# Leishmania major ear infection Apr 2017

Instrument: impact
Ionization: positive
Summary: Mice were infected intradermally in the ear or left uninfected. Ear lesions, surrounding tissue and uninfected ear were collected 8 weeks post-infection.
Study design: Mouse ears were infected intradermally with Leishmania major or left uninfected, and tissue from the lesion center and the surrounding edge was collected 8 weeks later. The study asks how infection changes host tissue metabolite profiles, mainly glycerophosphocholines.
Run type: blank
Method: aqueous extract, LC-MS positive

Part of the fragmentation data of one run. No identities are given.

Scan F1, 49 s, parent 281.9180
mz: 84.9678, int: 78
mz: 127.0542, int: 62
mz: 171.9291, int: 71
mz: 172.9565, int: 71
mz: 174.9906, int: 75
mz: 183.9155, int: 83
mz: 186.9401, int: 95
mz: 201.9270, int: 91
mz: 203.9429, int: 306
mz: 204.9481, int: 141
mz: 205.0086, int: 69
mz: 206.9402, int: 69
mz: 227.8875, int: 83
mz: 232.9783, int: 52
mz: 261.9156, int: 110
mz: 263.9062, int: 999
mz: 264.9088, int: 91
mz: 281.9184, int: 433

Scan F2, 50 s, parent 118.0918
mz: 77.0276, int: 109
mz: 79.0242, int: 91
mz: 81.0515, int: 87
mz: 89.9713, int: 117
mz: 90.0266, int: 143
mz: 90.0443, int: 122
mz: 90.9472, int: 87
mz: 94.9999, int: 152
mz: 95.0329, int: 139
mz: 97.0010, int: 243
mz: 103.0127, int: 96
mz: 104.0033, int: 999
mz: 104.0498, int: 52
mz: 113.0054, int: 691
mz: 113.0378, int: 130
mz: 115.0113, int: 74
mz: 118.0930, int: 478

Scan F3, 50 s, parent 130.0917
mz: 83.0551, int: 63
mz: 84.0862, int: 192
mz: 84.9680, int: 65
mz: 85.0923, int: 61
mz: 87.0490, int: 49
mz: 90.9548, int: 48
mz: 94.9988, int: 230
mz: 95.0558, int: 49
mz: 97.0137, int: 190
mz: 97.0355, int: 65
mz: 102.9759, int: 84
mz: 104.0026, int: 999
mz: 113.0080, int: 186
mz: 120.9843, int: 59
mz: 122.0117, int: 61
mz: 122.0276, int: 53
mz: 124.0238, int: 68
mz: 130.0921, int: 101

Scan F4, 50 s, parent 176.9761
mz: 86.0106, int: 394
mz: 90.9535, int: 226
mz: 95.0160, int: 999
mz: 97.0127, int: 547
mz: 102.0226, int: 168
mz: 103.0152, int: 218
mz: 104.0200, int: 456
mz: 106.9988, int: 234
mz: 107.0580, int: 176
mz: 108.9646, int: 172
mz: 125.0054, int: 299
mz: 125.9658, int: 337
mz: 131.9802, int: 172
mz: 142.0721, int: 145
mz: 150.9832, int: 134
mz: 151.0764, int: 165
mz: 153.9654, int: 302
mz: 172.9566, int: 249

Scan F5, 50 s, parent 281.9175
mz: 84.9670, int: 200
mz: 120.9894, int: 84
mz: 168.9252, int: 91
mz: 186.9379, int: 157
mz: 201.9224, int: 76
mz: 203.9485, int: 114
mz: 204.9484, int: 270
mz: 206.9483, int: 150
mz: 211.9477, int: 102
mz: 213.9259, int: 101
mz: 219.9334, int: 81
mz: 226.9585, int: 102
mz: 227.8879, int: 74
mz: 245.9007, int: 162
mz: 263.9060, int: 999
mz: 264.8999, int: 74
mz: 265.9046, int: 127
mz: 281.9167, int: 727

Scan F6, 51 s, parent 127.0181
mz: 81.0004, int: 37
mz: 82.0721, int: 199
mz: 84.0515, int: 37
mz: 84.0866, int: 92
mz: 84.9667, int: 999
mz: 85.0555, int: 38
mz: 86.0138, int: 49
mz: 87.0020, int: 40
mz: 88.9733, int: 45
mz: 90.0240, int: 64
mz: 94.9978, int: 37
mz: 97.0118, int: 40
mz: 99.0102, int: 45
mz: 100.0803, int: 49
mz: 102.9766, int: 196
mz: 104.0009, int: 109
mz: 112.9881, int: 41
mz: 120.9845, int: 177

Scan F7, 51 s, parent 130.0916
mz: 75.0383, int: 31
mz: 79.0001, int: 30
mz: 83.0561, int: 49
mz: 84.0866, int: 154
mz: 84.9660, int: 173
mz: 86.1010, int: 55
mz: 94.9978, int: 123
mz: 97.0143, int: 195
mz: 102.9735, int: 43
mz: 103.0617, int: 35
mz: 103.9427, int: 34
mz: 104.0025, int: 999
mz: 105.0046, int: 60
mz: 105.0301, int: 32
mz: 111.0043, int: 37
mz: 113.0069, int: 141
mz: 118.9273, int: 44
mz: 130.0903, int: 62

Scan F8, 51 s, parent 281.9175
mz: 96.0503, int: 51
mz: 136.9355, int: 48
mz: 154.9462, int: 78
mz: 164.9519, int: 50
mz: 203.9412, int: 262
mz: 204.9489, int: 191
mz: 213.9189, int: 73
mz: 216.9301, int: 55
mz: 226.9579, int: 51
mz: 245.8911, int: 74
mz: 260.9323, int: 92
mz: 261.9048, int: 64
mz: 262.9121, int: 56
mz: 263.9058, int: 999
mz: 264.9016, int: 155
mz: 265.9046, int: 98
mz: 266.0304, int: 51
mz: 281.9149, int: 292

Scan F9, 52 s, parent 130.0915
mz: 74.9820, int: 58
mz: 75.0355, int: 44
mz: 84.0892, int: 96
mz: 84.9662, int: 214
mz: 86.1043, int: 50
mz: 88.9592, int: 170
mz: 90.9540, int: 44
mz: 94.9981, int: 125
mz: 97.0004, int: 62
mz: 97.0126, int: 57
mz: 102.9774, int: 68
mz: 104.0022, int: 999
mz: 106.9724, int: 44
mz: 113.0040, int: 102
mz: 113.9980, int: 48
mz: 120.0397, int: 53
mz: 124.9802, int: 42
mz: 126.0326, int: 43

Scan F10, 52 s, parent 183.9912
mz: 74.9601, int: 214
mz: 79.0304, int: 91
mz: 84.9671, int: 244
mz: 85.0739, int: 86
mz: 90.9542, int: 560
mz: 97.9749, int: 412
mz: 108.9642, int: 335
mz: 113.9693, int: 643
mz: 115.9841, int: 140
mz: 116.9786, int: 191
mz: 126.9725, int: 177
mz: 131.9795, int: 999
mz: 133.9849, int: 219
mz: 136.9570, int: 143
mz: 142.9891, int: 328
mz: 148.9795, int: 104
mz: 159.9736, int: 480
mz: 174.9883, int: 381

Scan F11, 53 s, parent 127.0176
mz: 74.9399, int: 49
mz: 81.0397, int: 72
mz: 82.0697, int: 107
mz: 84.0499, int: 46
mz: 84.0890, int: 52
mz: 84.9666, int: 999
mz: 99.0682, int: 53
mz: 101.0102, int: 57
mz: 101.0273, int: 46
mz: 102.9762, int: 487
mz: 104.0031, int: 93
mz: 109.9984, int: 49
mz: 110.9865, int: 49
mz: 113.0056, int: 96
mz: 117.0048, int: 53
mz: 118.0406, int: 95
mz: 120.9854, int: 165
mz: 123.0093, int: 52

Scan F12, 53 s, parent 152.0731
mz: 88.9962, int: 166
mz: 93.0404, int: 181
mz: 95.0199, int: 232
mz: 96.0454, int: 174
mz: 96.0869, int: 217
mz: 97.0145, int: 565
mz: 100.0341, int: 174
mz: 106.9882, int: 181
mz: 109.0137, int: 210
mz: 120.0357, int: 174
mz: 122.0251, int: 174
mz: 123.0189, int: 999
mz: 123.0901, int: 268
mz: 124.1155, int: 232
mz: 125.0137, int: 282
mz: 125.0634, int: 174
mz: 127.9719, int: 181
mz: 149.0369, int: 232

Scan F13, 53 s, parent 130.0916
mz: 78.0457, int: 58
mz: 80.1031, int: 38
mz: 84.0880, int: 125
mz: 84.9671, int: 62
mz: 86.0996, int: 44
mz: 88.9637, int: 38
mz: 88.9990, int: 38
mz: 94.8557, int: 53
mz: 97.0138, int: 131
mz: 97.0359, int: 43
mz: 102.1009, int: 36
mz: 104.0019, int: 999
mz: 105.0095, int: 63
mz: 113.0045, int: 152
mz: 113.0859, int: 47
mz: 115.0133, int: 36
mz: 119.0116, int: 50
mz: 126.0302, int: 36

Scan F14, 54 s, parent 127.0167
mz: 79.0008, int: 28
mz: 79.0116, int: 30
mz: 80.0602, int: 29
mz: 81.0739, int: 31
mz: 82.0728, int: 65
mz: 84.0500, int: 88
mz: 84.0858, int: 45
mz: 84.9666, int: 999
mz: 85.9679, int: 29
mz: 94.0402, int: 37
mz: 97.0137, int: 47
mz: 100.0830, int: 30
mz: 102.9773, int: 360
mz: 104.0079, int: 33
mz: 110.9836, int: 32
mz: 113.0099, int: 31
mz: 120.9854, int: 272
mz: 122.9894, int: 39

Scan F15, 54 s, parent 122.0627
mz: 77.0456, int: 147
mz: 79.0631, int: 152
mz: 80.0567, int: 999
mz: 81.0574, int: 215
mz: 84.9659, int: 338
mz: 88.0284, int: 446
mz: 94.0337, int: 147
mz: 94.0531, int: 152
mz: 95.0548, int: 108
mz: 97.0337, int: 142
mz: 99.0089, int: 108
mz: 99.0254, int: 132
mz: 103.0583, int: 137
mz: 104.0051, int: 147
mz: 105.0516, int: 142
mz: 105.0773, int: 127
mz: 107.0421, int: 122
mz: 109.0238, int: 245

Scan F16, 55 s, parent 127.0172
mz: 78.9923, int: 37
mz: 80.0177, int: 50
mz: 80.0497, int: 42
mz: 82.0729, int: 237
mz: 84.0505, int: 94
mz: 84.9664, int: 999
mz: 87.0275, int: 55
mz: 88.0322, int: 38
mz: 89.9678, int: 63
mz: 96.9965, int: 34
mz: 100.0195, int: 35
mz: 102.9768, int: 324
mz: 104.0011, int: 90
mz: 113.0116, int: 51
mz: 115.0104, int: 31
mz: 120.0324, int: 43
mz: 120.9864, int: 212
mz: 123.0134, int: 77

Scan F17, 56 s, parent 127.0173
mz: 76.0273, int: 40
mz: 82.0719, int: 133
mz: 84.0517, int: 115
mz: 84.9670, int: 999
mz: 85.0471, int: 33
mz: 89.9684, int: 57
mz: 93.0267, int: 41
mz: 97.0112, int: 80
mz: 97.0395, int: 45
mz: 99.1004, int: 60
mz: 100.0844, int: 32
mz: 102.9761, int: 313
mz: 104.0033, int: 60
mz: 105.0135, int: 53
mz: 116.0039, int: 60
mz: 118.0419, int: 41
mz: 120.9864, int: 127
mz: 123.0265, int: 36

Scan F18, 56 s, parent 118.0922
mz: 82.0690, int: 84
mz: 90.9553, int: 45
mz: 91.9593, int: 92
mz: 92.0364, int: 76
mz: 93.0276, int: 53
mz: 93.9646, int: 62
mz: 94.0485, int: 50
mz: 94.9956, int: 325
mz: 97.0017, int: 311
mz: 97.0339, int: 70
mz: 97.9979, int: 67
mz: 104.0025, int: 999
mz: 106.0510, int: 42
mz: 108.9644, int: 174
mz: 113.0052, int: 145
mz: 115.0101, int: 84

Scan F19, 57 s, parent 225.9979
mz: 74.9584, int: 197
mz: 84.9664, int: 361
mz: 90.9553, int: 435
mz: 117.9847, int: 223
mz: 125.0050, int: 165
mz: 125.9625, int: 194
mz: 128.9550, int: 162
mz: 131.9801, int: 291
mz: 146.9640, int: 173
mz: 148.9698, int: 182
mz: 153.9627, int: 200
mz: 161.9426, int: 203
mz: 163.9432, int: 300
mz: 174.9868, int: 999
mz: 176.9781, int: 156
mz: 184.9759, int: 567
mz: 192.9962, int: 170
mz: 203.9409, int: 264

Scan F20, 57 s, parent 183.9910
mz: 84.9673, int: 207
mz: 90.9553, int: 448
mz: 97.9743, int: 267
mz: 100.9492, int: 157
mz: 108.9651, int: 322
mz: 113.9701, int: 617
mz: 115.9842, int: 240
mz: 116.9784, int: 100
mz: 118.9475, int: 107
mz: 131.9786, int: 999
mz: 136.9591, int: 198
mz: 141.9665, int: 226
mz: 142.9895, int: 214
mz: 143.9862, int: 96
mz: 159.9758, int: 220
mz: 170.9687, int: 98
mz: 172.9749, int: 129
mz: 174.9903, int: 260

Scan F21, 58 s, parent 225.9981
mz: 88.9748, int: 120
mz: 90.9560, int: 182
mz: 116.9584, int: 180
mz: 116.9762, int: 177
mz: 118.9481, int: 180
mz: 125.9651, int: 130
mz: 131.9780, int: 122
mz: 136.9573, int: 302
mz: 153.9630, int: 135
mz: 154.9666, int: 174
mz: 158.9970, int: 107
mz: 159.9760, int: 177
mz: 167.9291, int: 161
mz: 174.9894, int: 603
mz: 184.9734, int: 997
mz: 203.9411, int: 999
mz: 204.9531, int: 140
mz: 207.9860, int: 107

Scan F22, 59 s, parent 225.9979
mz: 90.9544, int: 300
mz: 107.9577, int: 248
mz: 108.9638, int: 367
mz: 118.9485, int: 227
mz: 118.9724, int: 164
mz: 123.9526, int: 199
mz: 131.9778, int: 500
mz: 134.9687, int: 199
mz: 136.9565, int: 514
mz: 145.9355, int: 182
mz: 149.9875, int: 241
mz: 158.9978, int: 185
mz: 174.9926, int: 964
mz: 181.9569, int: 342
mz: 184.9741, int: 999
mz: 186.9413, int: 182
mz: 193.0021, int: 311
mz: 203.9407, int: 824

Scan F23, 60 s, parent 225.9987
mz: 84.9661, int: 265
mz: 90.9533, int: 386
mz: 108.9651, int: 426
mz: 113.9698, int: 286
mz: 115.9870, int: 128
mz: 117.9843, int: 125
mz: 123.9505, int: 212
mz: 125.9663, int: 146
mz: 131.9812, int: 600
mz: 136.9600, int: 417
mz: 158.9947, int: 212
mz: 174.9884, int: 740
mz: 184.9738, int: 451
mz: 186.9602, int: 168
mz: 203.9420, int: 999
mz: 204.9489, int: 146
mz: 205.9385, int: 190
mz: 208.9415, int: 149

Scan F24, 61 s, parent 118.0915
mz: 79.0037, int: 77
mz: 83.0559, int: 80
mz: 83.0843, int: 107
mz: 90.9471, int: 100
mz: 91.0603, int: 346
mz: 92.9906, int: 103
mz: 94.0233, int: 140
mz: 95.0812, int: 83
mz: 97.0025, int: 150
mz: 97.0334, int: 97
mz: 103.0139, int: 150
mz: 104.0024, int: 999
mz: 105.0054, int: 133
mz: 112.9789, int: 80
mz: 112.9976, int: 203
mz: 118.0932, int: 569

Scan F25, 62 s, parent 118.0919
mz: 82.0731, int: 52
mz: 93.9470, int: 62
mz: 94.9977, int: 206
mz: 97.0035, int: 166
mz: 104.0016, int: 999
mz: 113.0037, int: 121
mz: 114.0025, int: 57
mz: 115.0154, int: 78
mz: 118.0929, int: 536

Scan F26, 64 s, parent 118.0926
mz: 78.9977, int: 135
mz: 82.0680, int: 58
mz: 87.0265, int: 94
mz: 90.0164, int: 94
mz: 92.9919, int: 52
mz: 94.9978, int: 83
mz: 97.0006, int: 226
mz: 99.0519, int: 72
mz: 100.1178, int: 47
mz: 104.0026, int: 999
mz: 104.9792, int: 41
mz: 105.0045, int: 149
mz: 105.9990, int: 91
mz: 106.0357, int: 99
mz: 110.9647, int: 77
mz: 113.0075, int: 182
mz: 115.0101, int: 66
mz: 118.0914, int: 646

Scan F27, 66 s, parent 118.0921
mz: 74.9833, int: 75
mz: 75.0088, int: 56
mz: 76.0458, int: 87
mz: 78.9928, int: 59
mz: 79.0069, int: 90
mz: 82.0739, int: 81
mz: 90.0449, int: 65
mz: 91.0603, int: 68
mz: 95.0019, int: 93
mz: 98.9860, int: 115
mz: 100.0352, int: 78
mz: 100.0532, int: 59
mz: 104.0028, int: 999
mz: 112.0159, int: 78
mz: 112.9917, int: 96
mz: 113.0070, int: 370
mz: 115.0116, int: 75
mz: 118.0930, int: 526

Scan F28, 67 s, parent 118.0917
mz: 75.0715, int: 104
mz: 78.9934, int: 67
mz: 80.0553, int: 72
mz: 90.9548, int: 80
mz: 91.0577, int: 150
mz: 94.0328, int: 123
mz: 94.9988, int: 348
mz: 97.0016, int: 134
mz: 98.9812, int: 67
mz: 101.0672, int: 91
mz: 104.0026, int: 999
mz: 104.0428, int: 145
mz: 104.9994, int: 121
mz: 105.0883, int: 86
mz: 113.0083, int: 632
mz: 114.0109, int: 123
mz: 115.0112, int: 137
mz: 118.0913, int: 321

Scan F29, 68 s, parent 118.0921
mz: 74.9596, int: 52
mz: 76.9360, int: 33
mz: 85.0296, int: 70
mz: 91.9541, int: 48
mz: 94.0362, int: 77
mz: 97.0051, int: 72
mz: 103.9468, int: 61
mz: 104.0024, int: 999
mz: 105.0052, int: 50
mz: 108.9216, int: 63
mz: 113.0070, int: 422
mz: 115.0090, int: 101
mz: 118.0903, int: 264

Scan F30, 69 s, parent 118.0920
mz: 74.9586, int: 97
mz: 79.0623, int: 101
mz: 90.9589, int: 154
mz: 91.0625, int: 207
mz: 92.0541, int: 141
mz: 94.9989, int: 251
mz: 97.0003, int: 528
mz: 99.0513, int: 141
mz: 103.0140, int: 110
mz: 103.9746, int: 145
mz: 104.0017, int: 999
mz: 105.9961, int: 123
mz: 108.0766, int: 110
mz: 108.9665, int: 286
mz: 113.0083, int: 506
mz: 115.0126, int: 132
mz: 116.0112, int: 119
mz: 118.0928, int: 585

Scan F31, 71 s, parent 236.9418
mz: 129.0745, int: 84
mz: 137.0465, int: 79
mz: 167.9252, int: 89
mz: 168.9299, int: 150
mz: 168.9896, int: 81
mz: 169.9368, int: 171
mz: 183.9164, int: 220
mz: 185.9320, int: 98
mz: 186.9387, int: 358
mz: 201.9261, int: 660
mz: 203.9414, int: 615
mz: 204.9487, int: 999
mz: 213.9270, int: 452
mz: 214.9349, int: 157
mz: 219.9355, int: 197
mz: 220.9244, int: 84
mz: 231.9441, int: 84
mz: 232.9408, int: 113

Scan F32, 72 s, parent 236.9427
mz: 90.9557, int: 98
mz: 133.0911, int: 78
mz: 158.9958, int: 166
mz: 165.9053, int: 100
mz: 169.9388, int: 126
mz: 183.9173, int: 238
mz: 185.9310, int: 142
mz: 186.9358, int: 122
mz: 187.9359, int: 86
mz: 196.9230, int: 86
mz: 201.9240, int: 825
mz: 203.9410, int: 999
mz: 204.9482, int: 883
mz: 206.9483, int: 102
mz: 213.9260, int: 819
mz: 214.9256, int: 88
mz: 219.9383, int: 244
mz: 231.9382, int: 182

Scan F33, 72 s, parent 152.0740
mz: 79.0037, int: 455
mz: 87.0004, int: 477
mz: 91.0600, int: 544
mz: 95.0145, int: 577
mz: 96.0396, int: 366
mz: 97.0106, int: 400
mz: 100.0261, int: 344
mz: 104.0070, int: 544
mz: 107.0109, int: 389
mz: 114.9711, int: 333
mz: 118.0401, int: 588
mz: 119.0242, int: 344
mz: 120.0213, int: 444
mz: 122.0057, int: 422
mz: 123.0214, int: 522
mz: 125.0177, int: 377
mz: 134.9500, int: 999
mz: 148.0322, int: 533

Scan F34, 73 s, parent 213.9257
mz: 79.0272, int: 181
mz: 84.9662, int: 999
mz: 100.0798, int: 52
mz: 102.9778, int: 215
mz: 120.9866, int: 271
mz: 138.9980, int: 215
mz: 142.9901, int: 99
mz: 144.0017, int: 50
mz: 174.9880, int: 95
mz: 183.9176, int: 82
mz: 184.9754, int: 82
mz: 186.9396, int: 121
mz: 188.9771, int: 78
mz: 201.9303, int: 100
mz: 203.9421, int: 152
mz: 204.9487, int: 409
mz: 206.9917, int: 49
mz: 213.9292, int: 64

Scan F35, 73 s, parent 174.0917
mz: 84.9658, int: 327
mz: 85.9675, int: 196
mz: 88.0280, int: 999
mz: 95.0147, int: 223
mz: 96.0493, int: 169
mz: 97.0149, int: 626
mz: 104.0040, int: 284
mz: 104.0184, int: 158
mz: 122.0235, int: 292
mz: 123.0103, int: 150
mz: 125.0068, int: 319
mz: 125.9652, int: 311
mz: 133.9842, int: 188
mz: 138.9942, int: 196
mz: 142.9891, int: 473
mz: 143.9874, int: 238
mz: 148.9834, int: 161
mz: 156.9724, int: 288

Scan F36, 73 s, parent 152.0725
mz: 78.0522, int: 264
mz: 90.9550, int: 221
mz: 97.0149, int: 999
mz: 98.9814, int: 228
mz: 100.9472, int: 214
mz: 105.0100, int: 542
mz: 107.0038, int: 278
mz: 110.0598, int: 285
mz: 110.0899, int: 235
mz: 114.0171, int: 264
mz: 114.0299, int: 228
mz: 116.9369, int: 371
mz: 119.9547, int: 221
mz: 123.0200, int: 350
mz: 126.0337, int: 350
mz: 128.0329, int: 243
mz: 139.0080, int: 243
mz: 152.0758, int: 350

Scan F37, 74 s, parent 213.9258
mz: 79.0269, int: 155
mz: 84.9671, int: 999
mz: 86.0667, int: 69
mz: 90.9530, int: 55
mz: 102.9766, int: 307
mz: 117.0791, int: 73
mz: 120.9870, int: 195
mz: 132.0883, int: 54
mz: 139.0003, int: 58
mz: 174.9899, int: 141
mz: 179.0857, int: 53
mz: 186.9438, int: 98
mz: 192.9905, int: 51
mz: 201.9277, int: 126
mz: 203.9416, int: 223
mz: 204.9501, int: 310
mz: 206.9820, int: 52
mz: 213.9276, int: 123

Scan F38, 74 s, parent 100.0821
mz: 79.0245, int: 60
mz: 97.0162, int: 67
mz: 97.0402, int: 69
mz: 100.0815, int: 999

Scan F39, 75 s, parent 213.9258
mz: 79.0279, int: 283
mz: 84.9667, int: 999
mz: 102.9772, int: 294
mz: 120.9877, int: 142
mz: 131.9806, int: 58
mz: 138.9985, int: 154
mz: 142.9893, int: 68
mz: 144.0034, int: 110
mz: 158.9947, int: 69
mz: 169.9301, int: 63
mz: 174.9901, int: 115
mz: 177.0098, int: 56
mz: 183.9128, int: 82
mz: 186.9464, int: 128
mz: 201.9259, int: 127
mz: 203.9436, int: 374
mz: 204.9502, int: 390
mz: 213.9256, int: 89

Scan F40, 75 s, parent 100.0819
mz: 82.0722, int: 147
mz: 83.0580, int: 40
mz: 85.9909, int: 38
mz: 88.0119, int: 60
mz: 88.0297, int: 58
mz: 94.9946, int: 56
mz: 97.0075, int: 60
mz: 97.0327, int: 74
mz: 100.0825, int: 999

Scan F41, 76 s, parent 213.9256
mz: 79.0275, int: 86
mz: 84.9669, int: 999
mz: 97.0370, int: 80
mz: 102.9762, int: 165
mz: 120.9880, int: 152
mz: 125.9924, int: 68
mz: 138.9975, int: 171
mz: 142.9928, int: 85
mz: 143.9844, int: 67
mz: 152.9962, int: 65
mz: 162.0163, int: 77
mz: 168.9724, int: 69
mz: 183.9149, int: 72
mz: 184.9723, int: 102
mz: 201.9302, int: 84
mz: 203.9414, int: 163
mz: 204.9482, int: 214
mz: 213.9263, int: 300

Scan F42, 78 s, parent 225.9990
mz: 90.9539, int: 159
mz: 117.9486, int: 136
mz: 120.9879, int: 195
mz: 131.9829, int: 263
mz: 135.9431, int: 195
mz: 136.9567, int: 272
mz: 146.9702, int: 152
mz: 158.9949, int: 204
mz: 168.9214, int: 140
mz: 174.9894, int: 999
mz: 181.9545, int: 240
mz: 184.9729, int: 707
mz: 191.0646, int: 136
mz: 202.9841, int: 214
mz: 203.7697, int: 149
mz: 203.9161, int: 140
mz: 203.9429, int: 578
mz: 204.9464, int: 373

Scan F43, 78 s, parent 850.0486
mz: 210.9188, int: 52
mz: 230.9315, int: 45
mz: 236.9640, int: 39
mz: 243.9427, int: 37
mz: 245.9373, int: 219
mz: 246.9259, int: 54
mz: 299.9427, int: 34
mz: 317.9368, int: 34
mz: 431.9458, int: 43
mz: 543.9572, int: 54
mz: 635.9589, int: 34
mz: 656.9700, int: 41
mz: 675.9832, int: 145
mz: 696.9947, int: 34
mz: 742.8911, int: 37
mz: 807.9036, int: 40
mz: 808.0027, int: 999
mz: 808.9999, int: 178

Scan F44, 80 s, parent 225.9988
mz: 90.9544, int: 194
mz: 108.9646, int: 145
mz: 113.9688, int: 106
mz: 118.9466, int: 324
mz: 131.9698, int: 126
mz: 136.9590, int: 152
mz: 149.9938, int: 109
mz: 154.9675, int: 184
mz: 158.9935, int: 114
mz: 159.9720, int: 109
mz: 170.9675, int: 203
mz: 174.9884, int: 999
mz: 176.9846, int: 106
mz: 181.9506, int: 135
mz: 184.9724, int: 820
mz: 192.9969, int: 339
mz: 203.9432, int: 280
mz: 219.9454, int: 114

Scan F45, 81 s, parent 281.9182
mz: 84.9638, int: 34
mz: 88.0227, int: 47
mz: 97.0006, int: 39
mz: 185.9278, int: 34
mz: 186.9342, int: 51
mz: 201.9241, int: 67
mz: 203.9423, int: 190
mz: 204.9465, int: 91
mz: 205.9371, int: 65
mz: 206.9350, int: 39
mz: 227.8869, int: 59
mz: 245.8958, int: 71
mz: 252.9822, int: 38
mz: 263.9082, int: 999
mz: 264.9046, int: 108
mz: 264.9364, int: 34
mz: 265.9071, int: 128
mz: 281.9169, int: 324

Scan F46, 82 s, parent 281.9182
mz: 105.9419, int: 40
mz: 134.9961, int: 32
mz: 153.9670, int: 34
mz: 183.9177, int: 37
mz: 186.9400, int: 45
mz: 188.9310, int: 54
mz: 201.9258, int: 98
mz: 203.9427, int: 224
mz: 204.9505, int: 173
mz: 217.9435, int: 41
mz: 229.9520, int: 34
mz: 245.8932, int: 83
mz: 246.9035, int: 49
mz: 261.9078, int: 103
mz: 263.9063, int: 999
mz: 264.9066, int: 229
mz: 265.9055, int: 73
mz: 281.9171, int: 426

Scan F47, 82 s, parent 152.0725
mz: 75.9958, int: 285
mz: 79.0049, int: 307
mz: 79.0605, int: 318
mz: 87.0039, int: 274
mz: 95.0124, int: 351
mz: 95.0595, int: 296
mz: 97.0165, int: 933
mz: 103.9976, int: 439
mz: 105.0104, int: 450
mz: 109.0830, int: 351
mz: 111.0583, int: 307
mz: 117.9403, int: 285
mz: 118.0382, int: 659
mz: 120.9891, int: 285
mz: 123.0190, int: 999
mz: 125.0126, int: 538
mz: 128.0238, int: 373
mz: 134.9461, int: 406

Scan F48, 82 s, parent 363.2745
mz: 88.0303, int: 85
mz: 121.0316, int: 100
mz: 139.0296, int: 95
mz: 155.0254, int: 446
mz: 156.0237, int: 98
mz: 157.0047, int: 217
mz: 171.0186, int: 999
mz: 173.0155, int: 228
mz: 200.9843, int: 95
mz: 228.9444, int: 100
mz: 251.1547, int: 134
mz: 277.9099, int: 95
mz: 321.8657, int: 93
mz: 323.8716, int: 191
mz: 325.8761, int: 95
mz: 336.9115, int: 87
mz: 341.8908, int: 132
mz: 363.2769, int: 76

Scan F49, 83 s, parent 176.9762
mz: 77.0088, int: 255
mz: 84.9662, int: 733
mz: 88.0230, int: 310
mz: 90.9535, int: 999
mz: 95.0165, int: 890
mz: 96.9861, int: 304
mz: 97.0144, int: 879
mz: 115.0221, int: 277
mz: 125.0068, int: 559
mz: 125.9686, int: 749
mz: 135.9531, int: 423
mz: 140.9698, int: 320
mz: 142.9928, int: 271
mz: 151.0756, int: 673
mz: 153.9608, int: 576
mz: 158.9716, int: 320
mz: 174.9920, int: 592
mz: 176.9735, int: 576

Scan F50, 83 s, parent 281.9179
mz: 84.0958, int: 38
mz: 91.0651, int: 40
mz: 102.9765, int: 43
mz: 122.0381, int: 39
mz: 149.0281, int: 40
mz: 174.9945, int: 82
mz: 186.9397, int: 50
mz: 203.9416, int: 177
mz: 204.9477, int: 59
mz: 239.9389, int: 57
mz: 252.9163, int: 38
mz: 252.9634, int: 60
mz: 254.9100, int: 54
mz: 261.9130, int: 51
mz: 263.9087, int: 999
mz: 264.9074, int: 232
mz: 265.9049, int: 128
mz: 281.9172, int: 500

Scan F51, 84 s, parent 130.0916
mz: 82.0184, int: 30
mz: 84.0877, int: 25
mz: 84.9673, int: 211
mz: 85.0944, int: 25
mz: 85.9900, int: 25
mz: 86.1057, int: 29
mz: 88.0301, int: 54
mz: 88.9599, int: 111
mz: 94.9960, int: 60
mz: 102.9771, int: 90
mz: 104.0022, int: 999
mz: 105.0042, int: 110
mz: 113.0080, int: 210
mz: 115.0210, int: 30
mz: 116.0108, int: 54
mz: 120.9856, int: 66
mz: 124.0317, int: 29
mz: 124.9794, int: 29

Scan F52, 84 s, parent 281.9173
mz: 143.9930, int: 44
mz: 186.9386, int: 53
mz: 188.9286, int: 44
mz: 201.9253, int: 31
mz: 203.9435, int: 94
mz: 204.9510, int: 63
mz: 205.9444, int: 37
mz: 206.9423, int: 43
mz: 219.9365, int: 40
mz: 233.9220, int: 38
mz: 237.8804, int: 32
mz: 245.8965, int: 77
mz: 252.9634, int: 45
mz: 263.9072, int: 999
mz: 264.9073, int: 174
mz: 265.9033, int: 38
mz: 279.9322, int: 71
mz: 281.9196, int: 306

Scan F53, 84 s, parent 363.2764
mz: 102.9764, int: 127
mz: 121.0175, int: 105
mz: 136.0653, int: 113
mz: 153.0060, int: 119
mz: 155.0228, int: 283
mz: 157.0015, int: 113
mz: 157.0194, int: 160
mz: 171.0186, int: 999
mz: 173.0147, int: 101
mz: 174.9968, int: 97
mz: 189.0272, int: 125
mz: 204.9489, int: 101
mz: 265.9052, int: 109
mz: 323.8695, int: 249
mz: 324.8711, int: 362
mz: 336.9173, int: 160
mz: 339.3546, int: 93
mz: 341.8795, int: 91

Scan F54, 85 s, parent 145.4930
mz: 84.9651, int: 173
mz: 86.0090, int: 30
mz: 91.0577, int: 39
mz: 95.0155, int: 170
mz: 97.0012, int: 56
mz: 99.0098, int: 29
mz: 102.9797, int: 81
mz: 103.9999, int: 60
mz: 112.0270, int: 36
mz: 115.0154, int: 38
mz: 119.0207, int: 29
mz: 123.0143, int: 37
mz: 125.9644, int: 32
mz: 128.0828, int: 35
mz: 128.9646, int: 28
mz: 133.9847, int: 136
mz: 142.9896, int: 999
mz: 143.9890, int: 74

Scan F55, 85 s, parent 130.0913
mz: 84.9677, int: 280
mz: 85.0582, int: 41
mz: 85.9904, int: 28
mz: 88.0302, int: 30
mz: 88.9583, int: 76
mz: 94.9971, int: 90
mz: 97.0138, int: 41
mz: 99.0111, int: 32
mz: 103.9655, int: 35
mz: 104.0019, int: 999
mz: 104.0365, int: 70
mz: 104.9965, int: 36
mz: 106.0702, int: 31
mz: 106.9689, int: 28
mz: 113.0080, int: 190
mz: 116.0372, int: 60
mz: 117.0221, int: 30
mz: 118.0131, int: 33

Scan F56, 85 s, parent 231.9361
mz: 84.9641, int: 250
mz: 90.9538, int: 287
mz: 102.9789, int: 168
mz: 107.9571, int: 186
mz: 136.9602, int: 242
mz: 165.9077, int: 142
mz: 168.9291, int: 209
mz: 168.9780, int: 175
mz: 171.0262, int: 171
mz: 183.9154, int: 145
mz: 186.9359, int: 294
mz: 201.9239, int: 466
mz: 203.9399, int: 619
mz: 204.9503, int: 999
mz: 205.9353, int: 246
mz: 213.9261, int: 783
mz: 227.9576, int: 142
mz: 231.9342, int: 343

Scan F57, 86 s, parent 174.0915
mz: 84.9637, int: 134
mz: 88.0283, int: 999
mz: 88.9611, int: 179
mz: 95.0162, int: 244
mz: 97.0016, int: 391
mz: 97.0145, int: 357
mz: 102.9777, int: 144
mz: 114.0605, int: 117
mz: 115.0103, int: 117
mz: 115.0252, int: 110
mz: 115.9475, int: 110
mz: 123.0131, int: 134
mz: 124.9813, int: 148
mz: 125.0072, int: 220
mz: 142.9892, int: 659
mz: 152.9576, int: 199
mz: 156.9635, int: 179
mz: 168.9876, int: 182

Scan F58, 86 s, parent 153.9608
mz: 79.0041, int: 153
mz: 80.0391, int: 108
mz: 81.0767, int: 165
mz: 88.0323, int: 99
mz: 95.0154, int: 727
mz: 97.0112, int: 999
mz: 99.0149, int: 129
mz: 104.0025, int: 631
mz: 105.0258, int: 99
mz: 107.9541, int: 138
mz: 108.9637, int: 275
mz: 109.0696, int: 138
mz: 116.9784, int: 191
mz: 125.0092, int: 120
mz: 125.0671, int: 153
mz: 134.9451, int: 646
mz: 140.0129, int: 99
mz: 142.9847, int: 236

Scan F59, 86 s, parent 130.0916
mz: 78.0448, int: 36
mz: 79.0274, int: 37
mz: 84.0874, int: 181
mz: 84.9672, int: 179
mz: 88.0309, int: 26
mz: 88.9595, int: 32
mz: 90.9548, int: 40
mz: 93.0309, int: 32
mz: 94.9961, int: 87
mz: 95.9983, int: 26
mz: 97.0145, int: 121
mz: 102.9771, int: 174
mz: 104.0021, int: 999
mz: 105.0016, int: 90
mz: 109.1083, int: 31
mz: 113.0071, int: 257
mz: 120.9881, int: 26
mz: 125.0168, int: 28

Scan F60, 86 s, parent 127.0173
mz: 82.0720, int: 65
mz: 84.0528, int: 42
mz: 84.9456, int: 33
mz: 84.9665, int: 999
mz: 85.9703, int: 70
mz: 91.0285, int: 39
mz: 92.9948, int: 48
mz: 97.0151, int: 40
mz: 100.0816, int: 47
mz: 102.9764, int: 569
mz: 104.0030, int: 134
mz: 107.9552, int: 37
mz: 111.0529, int: 36
mz: 113.0056, int: 34
mz: 116.9720, int: 36
mz: 118.0417, int: 56
mz: 120.9863, int: 176
mz: 123.0176, int: 53
